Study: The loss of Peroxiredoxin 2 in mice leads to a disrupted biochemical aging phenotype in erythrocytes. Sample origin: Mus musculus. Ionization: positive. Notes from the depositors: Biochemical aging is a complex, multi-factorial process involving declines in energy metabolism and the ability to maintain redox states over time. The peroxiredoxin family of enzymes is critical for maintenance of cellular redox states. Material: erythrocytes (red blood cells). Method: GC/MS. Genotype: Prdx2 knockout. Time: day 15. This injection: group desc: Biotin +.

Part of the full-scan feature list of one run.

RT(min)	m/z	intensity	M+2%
13.09	373.3	9.7e4	-
13.09	374.3	6.8e4	-
13.10	206.6	2.4e5	-
13.10	119.0	6.7e4	-
13.10	221.0	6.5e4	-
13.11	57.2	1.2e5	-
13.11	70.1	8.8e4	-
13.11	55.2	8.7e4	-
13.11	167.1	8.1e4	-
13.11	71.1	6.7e4	-
13.12	148.2	1.3e5	-
13.12	81.0	7.2e4	-
13.12	192.9	9.7e4	-
13.12	267.1	9.5e4	25
13.12	72.2	9.1e4	-
13.12	146.4	8.3e4	-
13.13	86.2	6.8e4	-
13.13	94.9	6.2e4	-
13.13	355.3	8.2e4	-
13.14	205.9	8.8e4	-
13.14	119.0	6.5e4	-
13.14	223.2	6.0e4	-
13.15	327.1	9.5e4	-
13.16	91.3	6.1e4	-
13.17	79.2	1.1e5	-
13.17	131.1	9.0e4	-
13.17	117.0	7.7e4	-
13.17	176.9	6.0e4	-
13.17	232.1	9.1e4	-
13.17	341.1	9.0e4	-
13.17	192.0	6.2e4	-
13.17	193.2	6.1e4	-
13.18	95.2	7.7e4	-
13.18	145.2	5.7e4	-
13.18	206.0	7.0e4	-
13.19	133.1	1.1e5	-
13.19	67.1	8.2e4	-
13.19	79.0	7.3e4	-
13.19	91.2	5.8e4	-
13.19	282.2	9.9e4	-
13.20	281.2	1.7e5	-
13.20	310.8	6.5e4	-
13.20	283.1	6.3e4	-
13.20	312.1	6.2e4	-
13.21	79.2	9.1e4	-
13.22	191.1	1.2e5	-
13.22	103.1	6.3e4	-
13.23	66.1	7.4e4	-
13.23	206.3	2.1e5	-
13.23	156.2	7.1e4	-
13.23	119.1	7.1e4	-
13.24	190.8	1.0e5	-
13.24	283.2	6.3e4	-
13.24	267.2	7.6e4	-
13.25	280.6	8.4e4	-
13.25	155.0	8.0e4	-
13.25	221.2	9.2e4	-
13.25	95.1	8.2e4	-
13.26	311.4	1.7e5	-
13.26	299.1	1.1e5	-
13.27	312.4	6.7e4	-
13.28	190.7	9.4e4	-
13.28	72.4	1.1e5	-
13.29	301.1	5.9e4	-
13.30	205.6	8.7e4	-
13.30	95.9	8.3e4	-
13.30	71.1	6.6e4	-
13.31	133.0	8.9e4	-
13.31	95.1	6.9e4	-
13.31	131.1	6.7e4	-
13.31	149.2	6.3e4	-
13.32	429.3	6.0e4	-
13.33	191.2	8.6e4	-
13.33	311.6	6.8e4	-
13.34	68.9	7.2e4	-
13.34	355.2	5.9e4	-
13.35	298.8	7.1e4	-
13.36	93.0	7.7e4	-
13.36	273.2	1.4e5	-
13.36	55.2	1.2e5	-
13.36	129.1	6.7e4	-
13.36	134.1	6.6e4	-
13.36	346.2	1.1e5	-
13.36	221.2	9.7e4	-
13.36	96.0	9.5e4	-
13.36	304.2	8.1e4	-
13.36	274.1	6.3e4	-
13.36	325.1	5.9e4	-
13.37	74.1	1.8e5	-
13.37	77.0	1.5e5	-
13.37	132.1	1.0e5	-
13.37	193.1	9.8e4	-
13.37	155.1	9.1e4	-
13.37	127.9	7.5e4	-
13.37	66.2	6.7e4	-
13.37	317.3	6.1e4	-
13.37	186.3	5.8e4	-
13.37	72.3	2.1e5	-
13.37	156.2	1.5e5	-
13.37	131.1	9.8e4	-
13.37	218.4	6.7e4	-
13.37	204.3	6.1e4	-
13.39	210.2	7.5e4	-
13.39	146.3	8.3e4	-
13.39	57.2	8.2e4	-
13.39	324.9	5.8e4	-
13.39	115.1	5.7e4	-
13.39	280.4	6.6e4	-
13.40	311.0	5.9e4	-
13.40	134.9	5.7e4	-
13.40	93.0	8.3e4	-
13.41	69.0	6.8e4	-
13.43	340.6	6.6e4	-
13.44	206.1	1.2e5	-
13.45	177.2	6.3e4	-
13.45	145.3	6.3e4	-
13.45	197.2	5.9e4	-
13.46	148.1	8.8e4	-
13.46	205.2	7.5e4	-
13.46	267.2	7.5e4	-
13.46	131.0	6.1e4	-
13.46	96.0	9.8e4	-
13.46	341.1	1.1e5	-
13.46	283.2	7.2e4	-
13.47	117.0	5.7e4	-
13.50	133.1	1.1e5	-
13.50	282.2	9.8e4	-
13.50	327.2	7.9e4	-
13.51	146.7	1.2e5	-
13.51	131.0	6.7e4	-
13.51	221.4	7.2e4	-
13.52	204.5	5.9e4	-
13.53	68.9	6.3e4	-
13.53	146.2	7.8e4	-
13.53	192.0	6.1e4	-
13.54	267.2	8.5e4	-
13.55	299.2	9.9e4	-
13.55	93.1	6.2e4	-
13.56	220.7	6.6e4	-
13.57	95.1	6.1e4	-
13.57	280.5	5.9e4	-
13.58	205.1	6.8e4	-
13.59	206.3	1.5e5	-
13.59	354.9	1.1e5	-
13.59	429.2	7.0e4	-
13.59	133.3	6.6e4	-
13.59	221.1	1.3e5	28
13.59	355.3	8.0e4	-
13.60	97.2	6.7e4	-
13.61	203.3	1.2e5	-
13.61	205.4	8.7e4	-
13.61	204.2	8.9e4	-
13.62	117.1	9.0e4	-
13.63	283.2	8.6e4	-
13.63	340.6	5.9e4	-
13.63	72.4	1.1e5	-
13.65	280.7	1.6e5	-
13.66	283.2	8.7e4	-
13.66	327.1	7.0e4	-
13.67	69.2	5.8e4	-
13.68	342.2	8.1e4	-
13.68	267.1	6.2e4	-
13.69	77.0	9.9e4	-
13.69	72.3	9.6e4	-
13.69	265.1	6.7e4	-
13.69	377.3	6.4e4	-
13.70	282.1	1.1e5	-
13.70	96.0	9.7e4	-
13.70	96.9	6.1e4	-
13.72	340.8	1.1e5	-
13.72	267.3	7.3e4	-
13.72	146.4	6.3e4	-
13.73	96.3	9.5e4	-
13.73	355.3	6.4e4	-
13.73	95.3	6.3e4	-
13.74	325.2	6.2e4	-
13.75	354.9	7.8e4	-
13.76	280.8	1.3e5	-
13.76	118.8	6.4e4	-
13.76	131.1	8.4e4	-
13.77	133.0	1.2e5	-
13.77	283.1	8.6e4	-
13.77	95.2	7.1e4	-
13.77	117.1	7.0e4	-
13.78	206.2	1.8e5	-
13.79	192.9	5.9e4	-
13.79	147.6	8.2e4	-
13.79	130.5	6.7e4	-
13.80	72.1	7.6e4	-
13.80	206.5	2.4e5	-
13.80	280.8	1.1e5	-
13.80	190.5	6.7e4	-
13.81	266.6	6.2e4	-
13.82	191.0	1.2e5	-
13.82	205.1	7.7e4	-
13.82	311.1	7.3e4	-
13.82	117.0	6.6e4	-
13.82	279.4	6.3e4	-
13.83	283.2	1.3e5	-
13.84	327.0	7.2e4	-
13.84	131.2	6.7e4	-
13.85	96.9	8.8e4	-
13.85	149.2	7.1e4	-
13.85	55.2	9.5e4	-
13.85	57.1	6.9e4	-
13.85	280.5	8.3e4	-
13.86	129.1	8.2e4	-
13.86	69.1	6.8e4	-
13.86	96.5	7.1e4	-
13.87	131.0	8.9e4	-
13.87	327.2	6.7e4	-
13.88	429.3	7.0e4	-
13.88	267.1	9.8e4	-
13.88	325.0	7.6e4	-
13.89	265.1	8.9e4	-
13.89	192.2	7.7e4	-
13.89	132.7	7.1e4	-
13.89	205.5	6.9e4	-
13.89	96.8	7.7e4	-
13.89	72.1	7.5e4	-
13.90	206.1	1.9e5	-
13.90	132.1	1.2e5	-
13.90	220.8	1.0e5	-
13.90	343.0	7.3e4	-
13.90	205.1	6.7e4	-
13.91	295.2	6.2e4	-
13.91	429.2	1.2e5	-
13.91	93.0	7.9e4	-
13.93	267.1	9.8e4	-
13.93	205.4	8.2e4	-
13.93	77.1	7.8e4	-
13.93	149.1	6.3e4	-
13.93	191.2	1.5e5	-
13.94	206.6	2.4e5	-
13.94	177.1	7.3e4	-
13.94	355.2	9.5e4	-
13.94	265.1	9.4e4	-
13.95	146.4	1.2e5	-
13.95	117.0	7.8e4	-
13.95	95.0	7.4e4	-
13.95	342.0	1.2e5	-
13.95	343.0	7.5e4	-
13.97	71.4	6.1e4	-
13.97	132.3	5.9e4	-
13.99	133.9	6.4e4	-
14.00	326.7	7.7e4	-
14.00	55.1	7.2e4	-
14.00	299.1	1.3e5	-
14.00	192.2	8.3e4	-
14.01	280.7	9.5e4	-
14.02	340.6	8.7e4	-
14.03	132.5	6.6e4	-
14.04	77.0	7.5e4	-
14.04	415.1	5.7e4	-
14.05	206.3	1.7e5	-
14.05	96.1	1.3e5	-
14.05	205.1	7.3e4	-
14.05	133.3	1.4e5	-
14.05	266.8	1.1e5	-
14.05	72.0	5.7e4	-
14.06	343.1	6.9e4	24
14.07	149.2	8.8e4	-
14.07	55.1	7.8e4	-
14.07	119.1	5.9e4	-
14.08	327.0	7.9e4	-
14.08	193.1	1.3e5	-
14.08	68.9	8.3e4	-
14.08	103.0	7.5e4	-
14.08	177.0	7.2e4	-
14.08	340.3	6.0e4	-
14.08	205.5	1.1e5	-
14.08	59.1	7.6e4	-
14.09	190.7	9.2e4	-
14.09	57.2	6.8e4	-
14.09	280.2	6.6e4	-
14.10	95.1	7.1e4	-
14.11	129.2	7.1e4	-
14.12	210.0	6.3e4	-
14.12	128.9	6.0e4	-
14.12	117.2	7.0e4	-
14.13	355.1	7.8e4	-
14.13	119.1	6.0e4	-
14.13	192.2	8.2e4	-
14.14	146.6	1.6e5	-
14.14	267.1	1.1e5	-
14.15	132.6	7.9e4	-
14.15	265.2	6.7e4	-
14.16	131.1	7.4e4	-
14.16	253.0	6.3e4	-
14.16	430.2	8.6e4	-
14.17	71.8	6.6e4	-
14.17	93.1	6.6e4	-
14.17	145.3	6.0e4	-
14.17	191.1	2.0e5	-
14.17	313.5	5.9e4	-
14.18	429.1	1.1e5	-
14.18	55.2	7.1e4	-
14.18	295.3	6.1e4	-
14.19	251.1	8.4e4	-
14.19	222.0	7.0e4	-
14.19	210.3	6.1e4	-
14.19	192.5	5.8e4	-
14.19	129.1	8.1e4	-
14.19	103.1	6.2e4	-
14.19	253.3	5.9e4	-
14.20	221.2	1.1e5	-
14.20	327.1	1.0e5	-
14.21	132.7	1.4e5	-
14.21	343.0	6.4e4	-
14.21	190.9	1.4e5	-
14.21	280.4	7.8e4	-
14.21	134.3	6.3e4	-
14.22	326.3	9.9e4	-
14.22	267.1	1.3e5	-
14.22	177.0	9.2e4	-
14.23	95.2	7.6e4	-
14.23	69.1	8.5e4	-
14.23	343.1	7.6e4	-
14.24	135.3	7.9e4	-
14.24	132.2	6.5e4	-
14.25	148.1	1.1e5	-
14.25	279.5	6.1e4	-
14.26	117.2	6.5e4	-
14.26	268.2	6.2e4	-
14.26	324.2	6.5e4	-
14.27	415.1	7.2e4	-
14.27	74.3	1.1e5	-
14.28	132.4	9.5e4	-
14.28	119.1	7.4e4	-
14.29	134.1	5.8e4	-
14.30	163.0	7.0e4	-
14.30	146.2	6.4e4	-
14.30	96.9	8.2e4	-
14.30	203.1	5.8e4	-
14.31	339.2	5.9e4	-
14.31	356.2	6.3e4	-
14.31	268.1	5.8e4	-
14.32	131.2	8.8e4	-
14.32	205.3	1.2e5	-
14.32	280.3	9.8e4	-
14.32	264.8	6.2e4	-
14.33	327.3	1.2e5	-
14.33	55.1	7.3e4	-
14.33	430.2	6.7e4	-
14.33	343.2	1.2e5	-
14.33	204.2	8.6e4	-
14.33	129.2	6.6e4	-
14.34	133.5	1.0e5	-
14.34	97.1	6.8e4	-
14.34	103.0	6.3e4	-
14.35	77.0	8.9e4	-
14.35	340.3	7.4e4	-
14.35	220.0	6.3e4	-
14.35	118.8	6.2e4	-
14.35	429.9	6.2e4	-
14.37	222.1	7.2e4	-
14.38	205.5	1.6e5	-
14.38	223.0	8.9e4	-
14.38	219.1	7.3e4	-
14.38	190.4	5.8e4	-
14.38	313.1	5.8e4	-
14.38	251.1	6.4e4	-
14.39	429.2	9.6e4	-
14.39	134.2	6.9e4	-
14.39	265.4	6.8e4	-
14.39	119.1	7.9e4	-
14.39	299.2	1.5e5	-
14.39	204.3	7.8e4	-
14.39	230.4	7.6e4	26
14.40	129.1	9.5e4	-
14.40	169.2	7.2e4	-
14.40	325.0	1.2e5	-
14.40	145.9	5.8e4	-
14.41	280.3	9.0e4	-
14.41	179.2	5.9e4	-
14.42	340.6	1.4e5	-
14.42	93.1	7.8e4	-
14.42	194.0	7.4e4	-
14.42	295.1	7.5e4	-
14.42	57.1	7.1e4	-
14.42	401.1	8.1e4	-
14.43	177.1	9.1e4	-
14.43	249.1	9.1e4	-
14.44	265.0	1.3e5	-
14.44	149.1	8.7e4	-
14.45	203.2	5.9e4	-
14.46	221.2	1.8e5	-
14.46	326.1	7.3e4	-
14.47	105.2	8.6e4	-
14.47	132.2	8.3e4	-
14.47	210.3	6.4e4	-
14.47	251.1	7.9e4	-
14.47	96.7	5.9e4	-
14.47	415.2	9.1e4	-
14.48	327.8	7.6e4	-
14.48	489.3	5.7e4	-
14.49	132.7	1.4e5	-
14.49	342.4	1.2e5	-
14.49	192.7	1.6e5	-
14.49	356.1	7.3e4	-
